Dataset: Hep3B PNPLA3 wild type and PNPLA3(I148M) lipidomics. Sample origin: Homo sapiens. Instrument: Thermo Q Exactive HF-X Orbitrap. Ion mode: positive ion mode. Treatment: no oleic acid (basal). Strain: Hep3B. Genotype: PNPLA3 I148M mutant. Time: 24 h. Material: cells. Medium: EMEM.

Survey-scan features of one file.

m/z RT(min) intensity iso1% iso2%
907.7737 20.11 2.1e6 - -
1857.5803 20.11 1.8e6 101 56
988.8313 20.11 1.3e6 82 -
653.5484 20.11 1.3e6 - -
282.2786 20.11 1.1e6 - -
681.5962 20.11 8.1e5 - -
919.7142 20.13 6.1e6 67 28
1831.5673 20.13 3.1e6 121 99
1052.8638 20.13 1.6e6 74 -
384.3255 20.13 1.3e6 - -
1810.5106 20.13 1.1e6 - -
1837.5283 20.13 1.1e6 - -
504.0403 20.13 9.6e5 - -
1004.8384 20.13 9.2e5 97 -
992.8561 20.13 6.2e5 - -
1779.5395 20.14 5.3e6 147 99
1805.5541 20.14 5.1e6 143 104
940.8281 20.14 2.6e6 - -
899.8920 20.14 2.0e6 - -
907.7266 20.14 1.5e6 - -
658.5956 20.14 1.5e6 - -
916.6340 20.14 1.4e6 - -
981.7814 20.14 9.3e5 - -
1794.5491 20.14 5.7e5 - -
599.5027 20.16 4.5e6 54 -
1754.5242 20.16 4.3e6 134 -
625.5184 20.16 4.2e6 34 -
924.6919 20.16 2.7e6 - -
881.7563 20.16 2.7e6 66 -
924.7137 20.16 2.0e6 - -
725.6873 20.16 1.9e6 - -
224.6920 20.16 9.0e5 - -
231.2022 20.16 9.0e5 - -
224.9432 20.16 7.0e5 - -
893.6993 20.17 2.2e6 56 -
651.5341 20.17 1.9e6 - -
903.8011 20.17 1.7e6 - -
644.4936 20.17 1.4e6 - -
915.8128 20.17 1.3e6 - -
394.3521 20.17 1.1e6 - -
218.2110 20.17 9.1e5 - -
885.8226 20.19 5.5e6 72 -
1710.5562 20.19 4.5e6 144 90
1737.5739 20.19 4.1e6 - -
871.8421 20.19 2.3e6 - -
1703.5059 20.20 4.1e6 136 -
1678.4970 20.20 2.0e6 - -
827.7812 20.20 1.7e6 - -
701.5826 20.20 1.1e6 - -
569.5402 20.21 4.4e6 - -
850.7340 20.21 4.3e6 52 -
1666.4936 20.21 3.1e6 - -
1639.4746 20.21 2.2e6 155 -
207.4455 20.21 1.6e6 - -
207.4508 20.21 1.5e6 - -
833.7466 20.21 1.1e6 - -
214.3629 20.23 4.0e6 - -
212.1884 20.23 2.0e6 - -
212.1938 20.23 1.8e6 - -
906.8036 20.23 1.5e6 - -
212.4445 20.23 1.2e6 - -
1658.4401 20.24 5.3e6 96 -
1684.4615 20.24 2.5e6 - -
856.0491 20.24 2.4e6 - -
205.6901 20.24 1.9e6 - -
212.4395 20.24 1.2e6 - -
1632.4267 20.26 4.5e6 139 -
815.8947 20.26 2.3e6 - -
302.7902 20.26 1.8e6 - -
205.9358 20.26 1.4e6 - -
843.6838 20.27 3.5e6 71 -
1606.4107 20.27 3.2e6 98 -
817.6674 20.27 2.3e6 - -
853.7685 20.29 2.2e6 - -
1685.4618 20.30 3.3e6 53 -
1710.4767 20.30 1.9e6 123 -
495.4402 20.30 1.8e6 - -
1808.5719 20.30 1.7e6 - -
830.7128 20.30 1.3e6 - -
218.6924 20.30 1.2e6 - -
496.4208 20.30 1.1e6 - -
218.6978 20.30 1.1e6 - -
875.6889 20.32 2.0e6 - -
930.8100 20.33 5.7e6 51 -
1708.5318 20.33 4.1e6 - -
895.7145 20.33 4.1e6 63 -
929.7576 20.33 3.7e6 55 -
852.7852 20.33 3.3e6 - -
1736.4915 20.33 1.9e6 74 -
658.5953 20.33 1.9e6 - -
663.6403 20.33 1.4e6 - -
313.2735 20.33 9.4e5 - -
869.6990 20.35 5.8e6 56 22
856.0424 20.35 2.2e6 - -
841.5870 20.35 2.0e6 57 -
700.6060 20.35 1.8e6 - -
857.0590 20.35 1.4e6 - -
882.3973 20.35 1.4e6 81 -
962.8174 20.35 9.2e5 - -
565.5657 20.35 9.1e5 - -
1667.5058 20.36 1.7e6 136 -
1642.4933 20.36 1.4e6 - -
639.5824 20.36 1.0e6 - -
1026.8463 20.38 5.9e6 73 -
903.7425 20.38 2.4e6 60 -
1762.5057 20.38 1.4e6 72 -
512.4151 20.38 8.4e5 - -
1810.5841 20.39 1.9e6 - -
892.9469 20.39 1.7e6 - -
730.6605 20.39 1.2e6 - -
956.8253 20.41 5.2e6 80 21
921.7294 20.41 4.9e6 58 23
1757.5490 20.41 3.9e6 115 75
627.5343 20.41 3.7e6 43 -
1783.5648 20.41 3.2e6 139 95
883.7737 20.41 2.3e6 53 -
917.7564 20.41 1.8e6 55 -
893.9367 20.41 9.8e5 - -
537.5344 20.41 9.4e5 - -
246.1009 20.41 8.5e5 - -
225.1961 20.41 7.8e5 - -
990.8480 20.42 2.7e6 90 -
724.6034 20.42 2.0e6 - -
707.6054 20.42 1.4e6 - -
468.3889 20.42 7.9e5 - -
681.5937 20.42 7.2e5 - -
239.1485 20.42 6.0e5 - -
893.7562 20.44 6.0e6 61 19
909.7286 20.44 1.8e6 - -
981.7868 20.44 1.8e6 57 -
857.7591 20.44 1.6e6 - -
732.5492 20.44 8.9e5 - -
1719.5369 20.45 4.0e6 128 69
1734.5535 20.45 3.7e6 68 -
688.6020 20.45 3.2e6 56 -
944.8254 20.45 2.6e6 61 -
1693.5216 20.45 2.1e6 118 88
384.3255 20.45 1.3e6 - -
1748.5632 20.45 1.2e6 - -
628.4989 20.45 1.0e6 - -
918.8097 20.47 6.3e6 75 31
883.7149 20.47 5.0e6 66 23
855.4259 20.47 2.6e6 - -
870.2386 20.47 2.5e6 - -
1713.4962 20.47 2.0e6 - -
1822.5883 20.47 1.8e6 - -
871.2543 20.47 1.4e6 - -
856.4173 20.47 1.2e6 - -
215.6923 20.47 1.0e6 - -
282.2787 20.47 1.0e6 - -
717.6136 20.47 1.0e6 - -
215.6981 20.47 9.7e5 - -
211.1325 20.47 7.4e5 - -
955.7760 20.48 4.3e6 68 -
591.5335 20.48 3.1e6 47 -
605.5488 20.48 2.0e6 - -
905.8340 20.48 1.5e6 - -
892.7940 20.50 6.6e6 55 25
1795.5690 20.50 2.3e6 143 96
843.8864 20.50 2.1e6 - -
829.7426 20.50 2.1e6 - -
1687.4805 20.50 2.1e6 - -
971.7459 20.50 2.0e6 - -
1661.4645 20.50 2.0e6 - -
719.6479 20.50 1.2e6 - -
452.3937 20.50 1.1e6 - -
209.1886 20.50 9.1e5 - -
857.6987 20.51 3.8e6 60 -
1769.5529 20.51 2.9e6 129 -
992.8581 20.51 1.4e6 - -
1017.8650 20.51 8.8e5 - -
553.5099 20.51 8.5e5 - -
290.2686 20.51 5.7e5 - -
1743.5375 20.53 3.7e6 107 -
1629.4905 20.53 3.5e6 149 85
1833.5769 20.53 1.7e6 - -
831.6835 20.53 1.6e6 - -
1027.9095 20.53 9.8e5 - -
815.7083 20.54 6.5e6 67 -
905.7562 20.54 5.1e6 - -
945.7307 20.54 4.5e6 54 -
579.5337 20.54 4.0e6 43 -
565.5164 20.54 3.2e6 38 -
866.7794 20.54 2.2e6 66 -
1809.5812 20.54 1.8e6 - -
556.4414 20.54 1.4e6 - -
713.6553 20.54 1.1e6 - -
504.0407 20.54 7.3e5 - -
983.8034 20.56 5.8e6 67 31
1860.6018 20.56 2.5e6 - -
999.7764 20.56 2.4e6 69 -
921.7295 20.56 1.8e6 46 -
760.6723 20.56 1.3e6 - -
623.5028 20.56 8.9e5 - -
644.4940 20.56 8.3e5 - -
1006.8654 20.57 4.8e6 40 -
1798.5860 20.57 2.8e6 61 -
1823.5959 20.57 1.8e6 83 -
973.7611 20.59 5.9e6 77 35
1887.6288 20.59 5.4e6 111 93
679.5654 20.59 3.4e6 45 -
944.2897 20.59 2.5e6 - -
961.4881 20.59 2.4e6 - -
994.8788 20.59 2.4e6 86 -
1914.6516 20.59 2.0e6 - -
962.5064 20.59 1.7e6 - -
945.2810 20.59 1.7e6 - -
246.1009 20.59 1.2e6 - -
615.4873 20.59 1.1e6 - -
707.6048 20.59 1.0e6 - -
238.4544 20.59 9.5e5 - -
672.5258 20.59 8.9e5 - -
1861.6131 20.60 3.6e6 107 99
935.8051 20.60 2.9e6 74 23
238.2035 20.60 1.2e6 - -
664.4562 20.60 1.2e6 - -
701.6544 20.60 1.0e6 - -
982.8412 20.62 5.3e6 - -
947.7448 20.62 5.2e6 67 -
653.5501 20.62 4.8e6 45 -
1835.5967 20.62 1.9e6 134 -
935.1186 20.62 1.8e6 - -
669.6252 20.62 1.0e6 - -
697.5902 20.63 1.9e6 - -
1624.4028 20.63 1.9e6 - -
419.3150 20.63 1.8e6 - -
918.6233 20.63 1.7e6 - -
1547.3701 20.63 1.5e6 - -
231.6998 20.63 1.0e6 - -
967.8453 20.65 3.9e6 52 -
313.3208 20.65 1.5e6 - -
231.7061 20.65 1.1e6 - -
1599.4011 20.66 6.3e6 149 61
1811.5992 20.66 6.3e6 138 89
958.8401 20.66 4.8e6 74 -
923.7432 20.66 3.9e6 78 -
894.9391 20.66 1.8e6 - -
1837.6131 20.68 2.5e6 110 56
897.7306 20.69 6.2e6 62 -
1740.5329 20.69 4.4e6 - -
1767.5430 20.69 4.1e6 - -
918.8436 20.69 4.0e6 - -
219.4469 20.69 2.1e6 - -
631.5646 20.69 1.7e6 - -
869.2544 20.71 6.3e6 - -
219.1958 20.71 3.5e6 - -
219.2021 20.71 2.6e6 - -
1714.5056 20.72 5.2e6 116 94
1733.5524 20.72 5.1e6 125 -
214.3657 20.72 4.7e6 - -
858.0904 20.73 5.6e6 - -
843.5718 20.73 5.6e6 - -
833.7574 20.73 2.9e6 - -
877.2709 20.73 1.8e6 - -
964.9114 20.73 1.7e6 - -
1688.4864 20.75 6.5e6 153 81
212.6920 20.75 3.5e6 - -
212.6981 20.75 3.2e6 - -
212.9430 20.75 2.1e6 - -
570.4571 20.75 1.7e6 - -
871.7146 20.76 3.7e6 62 -
606.5526 20.76 3.3e6 - -
212.9487 20.76 2.3e6 - -
206.1885 20.78 1.9e6 - -
206.1940 20.78 1.8e6 - -
209.4044 20.78 1.5e6 - -
214.3618 20.79 4.8e6 - -
1636.4578 20.79 4.7e6 120 -
1030.8790 20.79 3.7e6 76 -
992.8634 20.79 3.4e6 78 -
938.8162 20.79 3.3e6 - -
881.8006 20.81 5.8e6 - -
847.7036 20.81 1.3e6 - -
204.0976 20.81 1.0e6 - -
845.6989 20.82 3.4e6 - -
383.3302 20.82 3.0e6 - -
601.5184 20.82 2.5e6 - -
1788.6029 20.82 2.3e6 - -
817.8888 20.82 2.2e6 - -
703.6542 20.82 1.1e6 - -
290.2684 20.82 6.5e5 - -
575.5026 20.84 5.6e6 - -
576.5062 20.84 3.6e6 - -
876.9002 20.84 3.4e6 - -
876.6998 20.84 3.1e6 - -
889.8034 20.84 2.7e6 - -
1697.5523 20.84 2.6e6 - -
963.9062 20.84 2.1e6 - -
658.5092 20.84 1.9e6 - -
884.4392 20.84 1.7e6 - -
1671.5384 20.84 1.7e6 140 99
924.7473 20.84 1.7e6 - -
959.8474 20.84 1.7e6 - -
702.5349 20.84 1.0e6 - -
897.7306 20.85 4.1e6 60 20
1699.5572 20.85 2.3e6 - -
869.2605 20.85 1.7e6 - -
669.6251 20.85 1.2e6 - -
1723.5672 20.87 3.2e6 131 79
1813.6119 20.87 1.2e6 131 -
760.5814 20.87 1.1e6 - -
688.5203 20.87 7.8e5 - -
949.7596 20.88 2.0e6 66 32
937.7609 20.88 1.4e6 - -
945.7877 20.88 1.1e6 - -
639.5807 20.88 8.0e5 - -
933.7871 20.90 6.4e6 66 32
921.7873 20.90 4.9e6 68 -
665.5979 20.90 4.6e6 - -
843.7404 20.90 4.5e6 - -
862.7847 20.90 3.7e6 81 -
629.5497 20.90 2.2e6 - -
972.8575 20.90 1.9e6 - -
695.5737 20.90 1.6e6 - -
1839.6290 20.90 1.1e6 101 68
644.4933 20.90 1.0e6 - -
959.8011 20.91 5.2e6 61 -
1789.6085 20.91 2.3e6 72 -
664.4568 20.91 1.5e6 - -
859.7136 20.91 1.1e6 - -
1815.6218 20.91 1.1e6 - -
655.5656 20.91 1.1e6 - -
496.4204 20.91 9.7e5 - -
723.5090 20.91 8.8e5 - -
615.4870 20.91 8.2e5 - -
920.6114 20.91 6.9e5 - -
617.5494 20.93 5.9e6 42 -
1775.5991 20.93 3.2e6 136 85
958.8441 20.93 2.2e6 - -
1056.8921 20.93 2.0e6 88 -
911.8053 20.93 1.5e6 - -
891.9015 20.93 1.4e6 - -
482.4048 20.93 1.3e6 - -
933.8642 20.93 1.3e6 - -
540.4464 20.93 1.2e6 - -
885.7879 20.93 9.7e5 - -
222.7062 20.93 7.4e5 - -
222.9564 20.93 5.8e5 - -
946.8397 20.94 5.9e6 73 23
1764.6020 20.94 5.7e6 67 -
911.7450 20.94 5.1e6 55 31
1801.6148 20.94 3.2e6 106 83
836.7687 20.94 2.5e6 55 -
891.7166 20.94 2.0e6 - -
898.6419 20.94 1.8e6 91 -
923.7442 20.94 1.7e6 - -
884.0858 20.94 1.3e6 - -
600.4674 20.94 1.1e6 - -
1781.5569 20.94 8.7e5 - -
891.3063 20.94 8.7e5 - -
222.7002 20.94 8.2e5 - -
883.0932 20.96 2.5e6 - -
1749.5831 20.96 2.2e6 128 102
725.6870 20.96 1.6e6 - -
1390.2191 20.96 1.6e6 - -
1854.6473 20.96 1.0e6 - -
1591.4216 20.96 9.6e5 - -
512.4153 20.96 8.0e5 - -
527.4342 20.96 6.8e5 - -
872.2824 20.97 3.9e6 - -
857.4126 20.97 3.8e6 - -
873.2968 20.97 2.2e6 - -
1743.5424 20.97 1.7e6 - -
589.5187 20.97 1.7e6 - -
1568.3585 20.97 1.3e6 103 -
672.5255 20.97 9.4e5 - -
619.5628 20.97 7.6e5 - -
1563.4006 20.99 4.9e6 111 69
1717.5265 20.99 3.2e6 46 -
1415.2344 20.99 2.6e6 87 87
858.4028 20.99 2.4e6 - -
216.1960 20.99 1.5e6 - -
1827.6301 20.99 1.5e6 150 92
747.6620 20.99 1.2e6 - -
216.2021 20.99 1.0e6 - -
701.6547 20.99 9.4e5 - -
983.8103 20.99 7.6e5 - -
563.5030 21.00 4.5e6 44 -
1853.6414 21.00 1.1e6 - -
338.3413 21.00 1.0e6 - -
1011.8314 21.00 9.6e5 100 -
663.6391 21.00 9.1e5 - -
273.1842 21.00 5.2e5 - -
1537.3860 21.02 2.3e6 115 74
684.6110 21.02 2.3e6 - -
831.7251 21.02 1.8e6 - -
967.8803 21.02 1.7e6 - -
845.9360 21.02 1.6e6 - -
217.1044 21.02 9.3e5 - -
452.3937 21.02 8.8e5 - -
302.7890 21.02 7.1e5 - -
468.3890 21.02 6.8e5 - -
1659.5374 21.03 4.6e6 147 73
859.7147 21.03 4.2e6 69 39
665.6546 21.03 4.0e6 - -
537.4875 21.03 2.8e6 47 -
958.7906 21.03 1.3e6 - -
688.5207 21.03 5.2e5 - -
1036.8894 21.05 2.8e6 55 23
707.6048 21.05 1.2e6 65 -
